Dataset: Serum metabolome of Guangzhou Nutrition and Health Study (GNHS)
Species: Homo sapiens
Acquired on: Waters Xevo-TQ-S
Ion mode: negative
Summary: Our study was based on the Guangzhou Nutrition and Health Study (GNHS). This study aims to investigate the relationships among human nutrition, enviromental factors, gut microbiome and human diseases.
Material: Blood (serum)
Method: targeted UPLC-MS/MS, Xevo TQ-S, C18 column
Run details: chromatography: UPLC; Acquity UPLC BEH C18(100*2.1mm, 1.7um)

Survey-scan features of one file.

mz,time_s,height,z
244.000,211,2.5e3,-
238.000,213,1.2e6,-
238.000,229,3.3e3,-
